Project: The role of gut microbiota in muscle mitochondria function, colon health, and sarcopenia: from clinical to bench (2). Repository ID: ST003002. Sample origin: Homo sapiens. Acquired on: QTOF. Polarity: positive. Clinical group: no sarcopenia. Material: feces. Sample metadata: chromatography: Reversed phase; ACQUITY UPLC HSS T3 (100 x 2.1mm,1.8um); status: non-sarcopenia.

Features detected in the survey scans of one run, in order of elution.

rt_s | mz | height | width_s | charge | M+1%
310 | 393.274 | 3.4e2 | 2 | - | -
311 | 446.326 | 3.3e2 | 3 | - | -
312 | 225.148 | 8.0e2 | 24 | - | -
312 | 113.060 | 4.3e2 | 48 | - | -
312 | 336.216 | 4.1e2 | 4 | - | -
313 | 387.189 | 6.5e2 | 3 | - | -
313 | 295.152 | 5.1e2 | 56 | - | -
313 | 269.174 | 3.2e2 | 7 | - | -
313 | 80.948 | 2.6e2 | 5 | - | -
313 | 325.199 | 4.9e2 | 81 | - | -
313 | 102.969 | 3.0e2 | 12 | - | -
313 | 315.120 | 2.8e2 | 2 | - | -
314 | 251.163 | 6.8e2 | 36 | - | -
314 | 365.193 | 6.0e2 | 71 | - | -
315 | 342.227 | 5.8e2 | 59 | - | -
315 | 130.159 | 4.0e2 | 58 | - | -
315 | 193.122 | 3.3e2 | 4 | - | -
315 | 337.161 | 3.2e2 | 5 | - | -
315 | 85.065 | 3.6e2 | 12 | - | -
315 | 339.178 | 3.2e2 | 5 | - | -
315 | 363.177 | 3.0e2 | 4 | - | -
315 | 265.111 | 2.4e2 | 4 | - | -
316 | 267.157 | 5.8e2 | 74 | - | -
316 | 269.136 | 2.9e2 | 4 | - | -
316 | 297.168 | 2.6e2 | 5 | - | -
316 | 251.125 | 4.6e2 | 29 | - | -
317 | 95.085 | 5.7e2 | 34 | - | -
317 | 221.116 | 3.6e2 | 13 | - | -
317 | 212.165 | 3.1e2 | 3 | - | -
317 | 211.169 | 5.4e2 | 45 | - | -
317 | 281.173 | 5.2e2 | 77 | - | -
317 | 79.055 | 3.1e2 | 5 | - | -
318 | 329.150 | 1.1e3 | 3 | - | -
318 | 183.138 | 2.9e2 | 7 | - | -
318 | 159.992 | 2.8e2 | 5 | - | -
318 | 314.232 | 1.1e3 | 3 | - | -
318 | 347.160 | 8.9e2 | 3 | - | -
318 | 227.060 | 7.3e2 | 3 | - | -
318 | 81.070 | 6.2e2 | 54 | - | -
318 | 321.168 | 4.6e2 | 50 | - | -
